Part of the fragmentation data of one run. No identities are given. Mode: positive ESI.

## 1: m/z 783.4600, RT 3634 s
High (above 40% of base peak):
407.433, 408.418, 409.402, 766.481
Mid (10-40%):
339.987, 341.986, 389.414, 390.413, 391.410, 723.528, 724.532, 765.793
Low (below 10%):
184.054, 340.970

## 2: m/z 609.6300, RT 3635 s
High (above 40% of base peak):
268.298, 269.301
Mid (10-40%):
340.355, 341.358, 591.622
Low (below 10%):
97.101, 286.308

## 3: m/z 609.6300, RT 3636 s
High (above 40% of base peak):
591.671
Mid (10-40%):
268.277, 269.300
Low (below 10%):
286.289

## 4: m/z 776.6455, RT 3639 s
High (above 40% of base peak):
184.019, 392.286, 591.581
Mid (10-40%):
385.268, 390.272, 577.538, 635.584, 758.626
Low (below 10%):
184.919, 387.288, 652.694, 733.574

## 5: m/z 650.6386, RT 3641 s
High (above 40% of base peak):
632.653
Mid (10-40%):
384.367
Low (below 10%):
266.252, 284.270, 633.662

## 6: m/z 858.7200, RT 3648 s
High (above 40% of base peak):
183.982, 696.689
Mid (10-40%):
184.977, 282.947, 673.540, 717.643
Low (below 10%):
185.943, 474.324, 577.612, 599.536, 674.621, 771.584, 799.542, 840.693

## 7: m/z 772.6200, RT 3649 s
High (above 40% of base peak):
184.015
Mid (10-40%):
631.648, 729.520
Low (below 10%):
754.570

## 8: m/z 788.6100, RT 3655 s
High (above 40% of base peak):
184.035
Mid (10-40%):
603.590, 647.671
Low (below 10%):
184.925

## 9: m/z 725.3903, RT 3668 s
High (above 40% of base peak):
351.321, 364.206, 365.238, 666.484
Mid (10-40%):
333.387, 339.943, 361.241, 362.256, 707.617, 708.368
Low (below 10%):
601.587, 627.516, 682.560, 706.878

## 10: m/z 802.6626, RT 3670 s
High (above 40% of base peak):
184.013, 661.646
Mid (10-40%):
603.654
Low (below 10%):
184.898, 617.654, 759.522

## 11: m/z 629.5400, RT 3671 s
High (above 40% of base peak):
341.268, 342.274
Mid (10-40%):
343.287, 345.246
Low (below 10%):
264.203, 267.269, 271.183, 289.219, 611.636

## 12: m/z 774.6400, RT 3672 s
High (above 40% of base peak):
184.002
Mid (10-40%):
390.263, 633.593
Low (below 10%):
385.238, 731.512

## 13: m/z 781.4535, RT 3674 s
High (above 40% of base peak):
407.405
Mid (10-40%):
339.992, 389.392, 764.341
Low (below 10%):
722.596

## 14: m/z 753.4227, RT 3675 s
High (above 40% of base peak):
361.320, 379.350, 392.221
Mid (10-40%):
340.056, 362.232, 393.271, 735.562, 736.386
Low (below 10%):
364.286, 365.207, 390.310, 612.447

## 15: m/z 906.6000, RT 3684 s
High (above 40% of base peak):
183.996, 765.673
Mid (10-40%):
605.711, 646.566, 770.703, 819.456, 821.636, 847.762, 888.559, 889.600
Low (below 10%):
184.921, 355.007, 607.673, 723.626

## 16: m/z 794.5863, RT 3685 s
High (above 40% of base peak):
184.024, 653.572
Mid (10-40%):
523.521, 614.677, 735.549
Low (below 10%):
184.891, 264.246, 521.484, 535.518, 549.549, 648.689, 670.727, 776.486, 777.563

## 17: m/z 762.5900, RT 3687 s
High (above 40% of base peak):
184.017
Mid (10-40%):
185.009, 577.532, 621.624
Low (below 10%):
186.089, 762.593

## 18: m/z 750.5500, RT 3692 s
High (above 40% of base peak):
364.231, 387.255, 390.244
Mid (10-40%):
361.247, 392.253, 609.560, 732.534
Low (below 10%):
184.001, 359.252, 365.248

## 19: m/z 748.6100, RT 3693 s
High (above 40% of base peak):
184.015, 364.242
Mid (10-40%):
385.294, 607.574, 730.545
Low (below 10%):
185.019, 390.248, 563.641

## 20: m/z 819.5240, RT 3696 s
High (above 40% of base peak):
184.020, 445.469, 463.451
Mid (10-40%):
321.959, 802.543
Low (below 10%):
185.005, 634.622, 800.754, 801.798

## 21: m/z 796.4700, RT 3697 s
High (above 40% of base peak):
183.994, 422.421, 655.606, 737.536
Mid (10-40%):
339.910, 404.423, 421.443, 523.498, 537.596, 551.505, 736.558, 778.586, 779.457
Low (below 10%):
403.396

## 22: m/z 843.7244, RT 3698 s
High (above 40% of base peak):
184.011, 681.710
Mid (10-40%):
505.215, 825.687
Low (below 10%):
459.215, 658.576, 680.683

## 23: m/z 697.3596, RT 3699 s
High (above 40% of base peak):
323.290, 678.729, 679.710, 680.362
Mid (10-40%):
305.293, 339.968, 599.564, 641.586
Low (below 10%):
311.317, 573.518

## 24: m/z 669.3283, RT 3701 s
High (above 40% of base peak):
295.259, 650.688, 651.668, 652.338
Mid (10-40%):
283.313, 311.311, 339.994
Low (below 10%):
277.291, 316.364, 544.607, 545.571, 613.407

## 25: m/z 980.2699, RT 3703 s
High (above 40% of base peak):
281.001, 355.049, 429.078, 503.082
Mid (10-40%):
341.007, 963.224
Low (below 10%):
221.073, 248.987, 264.947, 266.997, 299.068, 324.972, 414.999

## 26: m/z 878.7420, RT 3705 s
High (above 40% of base peak):
579.516, 603.557
Mid (10-40%):
819.684, 861.650
Low (below 10%):
604.171

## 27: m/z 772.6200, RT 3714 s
High (above 40% of base peak):
184.025
Mid (10-40%):
631.565, 729.489
Low (below 10%):
754.571

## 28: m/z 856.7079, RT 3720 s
High (above 40% of base peak):
184.016
Mid (10-40%):
715.670
Low (below 10%):
575.407, 601.450, 797.580, 839.598

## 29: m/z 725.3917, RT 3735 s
High (above 40% of base peak):
351.328, 364.247, 365.243, 666.511
Mid (10-40%):
333.371, 361.255, 362.258, 707.546, 708.408
Low (below 10%):
340.006, 627.576, 682.480

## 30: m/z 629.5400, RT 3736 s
High (above 40% of base peak):
341.265
Mid (10-40%):
342.280, 343.264, 345.228
Low (below 10%):
264.333, 267.276, 271.192, 289.218, 611.522

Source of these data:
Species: Homo sapiens
Mass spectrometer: LTQ Orbitrap Velos
Preparation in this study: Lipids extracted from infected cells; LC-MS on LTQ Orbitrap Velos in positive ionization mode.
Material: cells
Dose: MOI 5
Time: 0 h post-infection
Method: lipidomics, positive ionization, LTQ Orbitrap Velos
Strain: 2B4
Treatment: mock infection
Title: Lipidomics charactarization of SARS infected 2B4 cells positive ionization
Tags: proteomics
Accession: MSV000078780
